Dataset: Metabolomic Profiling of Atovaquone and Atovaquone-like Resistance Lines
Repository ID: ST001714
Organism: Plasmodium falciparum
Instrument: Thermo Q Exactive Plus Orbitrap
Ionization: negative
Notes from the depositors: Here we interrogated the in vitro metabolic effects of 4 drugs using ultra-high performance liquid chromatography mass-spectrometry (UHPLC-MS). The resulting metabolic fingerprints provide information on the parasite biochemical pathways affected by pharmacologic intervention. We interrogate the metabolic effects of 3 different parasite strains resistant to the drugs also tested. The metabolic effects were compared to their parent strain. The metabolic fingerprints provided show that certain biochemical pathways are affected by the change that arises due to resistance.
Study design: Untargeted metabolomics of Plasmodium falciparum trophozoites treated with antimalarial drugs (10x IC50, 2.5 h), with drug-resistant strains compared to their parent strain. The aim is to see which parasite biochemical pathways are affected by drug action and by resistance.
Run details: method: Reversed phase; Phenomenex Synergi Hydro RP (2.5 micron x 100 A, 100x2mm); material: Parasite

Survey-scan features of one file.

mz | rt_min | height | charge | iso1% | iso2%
296.186 | 15.99 | 7.1e4 | 1 | 19 | -
296.223 | 15.99 | 4.6e4 | - | - | -
392.264 | 16.02 | 1.8e5 | 1 | 15 | -
266.213 | 16.02 | 1.1e5 | 1 | 21 | -
311.195 | 16.02 | 1.0e5 | 1 | 17 | -
391.267 | 16.02 | 7.7e4 | - | - | -
299.234 | 16.03 | 2.2e5 | 1 | 18 | -
427.391 | 16.03 | 1.1e5 | 1 | 27 | -
335.217 | 16.03 | 9.6e4 | 1 | 13 | -
368.242 | 16.03 | 6.0e4 | - | - | -
533.417 | 16.03 | 5.8e4 | 1 | 26 | -
455.349 | 16.06 | 1.1e5 | - | - | -
644.559 | 16.06 | 7.5e4 | - | - | -
420.261 | 16.06 | 7.0e4 | 1 | 24 | -
513.391 | 16.06 | 5.9e4 | 1 | 25 | -
255.085 | 16.07 | 1.1e5 | 1 | 13 | -
342.302 | 16.07 | 5.1e4 | 1 | 23 | -
274.202 | 16.08 | 1.6e5 | 1 | 16 | -
279.107 | 16.08 | 6.6e4 | - | - | -
531.402 | 16.09 | 2.0e5 | 1 | 33 | -
258.171 | 16.09 | 1.5e5 | 1 | 16 | -
341.245 | 16.09 | 1.0e5 | - | - | -
413.339 | 16.09 | 8.8e4 | 1 | 28 | -
501.428 | 16.10 | 8.7e4 | 1 | 30 | -
315.229 | 16.10 | 8.2e4 | - | - | -
394.292 | 16.10 | 6.8e4 | - | - | -
530.417 | 16.10 | 5.6e4 | 1 | 33 | -
278.176 | 16.10 | 5.6e4 | 1 | 21 | -
401.339 | 16.11 | 3.3e5 | 1 | 22 | -
387.287 | 16.11 | 2.5e5 | 1 | 21 | -
403.318 | 16.11 | 1.7e5 | 1 | 23 | -
282.208 | 16.11 | 1.1e5 | 1 | 18 | -
461.360 | 16.11 | 1.1e5 | 1 | 25 | -
273.182 | 16.11 | 7.8e4 | 1 | 15 | -
587.512 | 16.11 | 7.4e4 | 1 | 36 | -
300.182 | 16.11 | 6.7e4 | - | - | -
370.308 | 16.11 | 6.2e4 | 1 | 22 | -
419.277 | 16.12 | 1.1e5 | 1 | 22 | -
503.407 | 16.12 | 5.7e4 | 1 | 29 | -
393.289 | 16.14 | 3.1e5 | - | - | -
395.286 | 16.14 | 9.7e4 | 1 | 21 | -
387.323 | 16.14 | 9.1e4 | 1 | 25 | -
308.235 | 16.14 | 7.5e4 | 1 | 21 | -
359.319 | 16.14 | 5.9e4 | - | - | -
330.246 | 16.14 | 4.8e4 | - | - | -
270.244 | 16.15 | 2.1e5 | 1 | 21 | -
558.449 | 16.15 | 7.1e4 | 1 | 33 | -
306.154 | 16.15 | 6.6e4 | - | - | -
282.132 | 16.15 | 5.6e4 | - | - | -
375.279 | 16.16 | 4.8e4 | - | - | -
331.261 | 16.18 | 7.9e4 | - | - | -
413.266 | 16.21 | 1.1e5 | 1 | 20 | -
552.438 | 16.22 | 1.1e5 | 1 | 36 | -
282.171 | 16.22 | 9.3e4 | 1 | 17 | -
394.221 | 16.22 | 7.8e4 | 1 | 21 | -
442.329 | 16.22 | 6.1e4 | 1 | 27 | -
372.239 | 16.23 | 3.1e5 | 1 | 20 | -
472.303 | 16.23 | 2.8e5 | 1 | 25 | 5
441.297 | 16.23 | 2.5e5 | 1 | 26 | -
440.313 | 16.23 | 1.8e5 | 1 | 25 | -
427.282 | 16.23 | 1.4e5 | 1 | 23 | -
498.392 | 16.23 | 1.4e5 | 1 | 29 | -
376.136 | 16.23 | 1.3e5 | 1 | 15 | -
370.119 | 16.23 | 1.2e5 | 1 | 18 | -
443.313 | 16.23 | 1.2e5 | 1 | 23 | -
459.308 | 16.23 | 1.1e5 | 1 | 24 | -
280.117 | 16.23 | 7.8e4 | - | - | -
308.117 | 16.23 | 7.1e4 | - | - | -
286.258 | 16.23 | 7.1e4 | - | - | -
473.323 | 16.23 | 6.8e4 | 1 | 27 | -
457.292 | 16.23 | 6.5e4 | - | - | -
376.271 | 16.23 | 6.0e4 | - | - | -
276.142 | 16.23 | 5.7e4 | - | - | -
554.454 | 16.23 | 5.6e4 | 1 | 34 | -
468.308 | 16.23 | 5.6e4 | 1 | 29 | -
385.235 | 16.23 | 5.2e4 | - | - | -
316.161 | 16.23 | 4.9e4 | - | - | -
447.248 | 16.24 | 2.1e5 | 1 | 23 | -
429.297 | 16.24 | 2.0e5 | 1 | 27 | -
371.255 | 16.24 | 1.0e5 | 1 | 26 | -
274.147 | 16.24 | 7.7e4 | - | - | -
439.282 | 16.24 | 4.7e4 | 1 | 26 | -
568.433 | 16.25 | 6.2e4 | 1 | 35 | -
512.371 | 16.25 | 5.7e4 | 1 | 29 | -
466.292 | 16.25 | 4.9e4 | 1 | 28 | -
455.313 | 16.26 | 8.6e4 | 1 | 25 | -
455.277 | 16.26 | 5.1e4 | 1 | 27 | -
268.119 | 16.29 | 4.8e4 | - | - | -
351.266 | 16.29 | 4.7e4 | 1 | 30 | -
479.313 | 16.30 | 5.6e4 | 1 | 28 | -
297.219 | 16.30 | 5.5e4 | - | - | -
425.303 | 16.30 | 5.2e4 | - | - | -
355.297 | 16.31 | 8.0e4 | 1 | 22 | -
275.187 | 16.31 | 4.9e4 | - | - | -
254.140 | 16.32 | 2.1e5 | 1 | 14 | -
302.161 | 16.32 | 6.5e4 | 1 | 17 | -
253.156 | 16.32 | 6.4e4 | - | - | -
279.208 | 16.33 | 6.3e4 | 1 | 18 | -
396.312 | 16.33 | 4.9e4 | 1 | 23 | -
302.197 | 16.35 | 2.5e5 | 1 | 17 | -
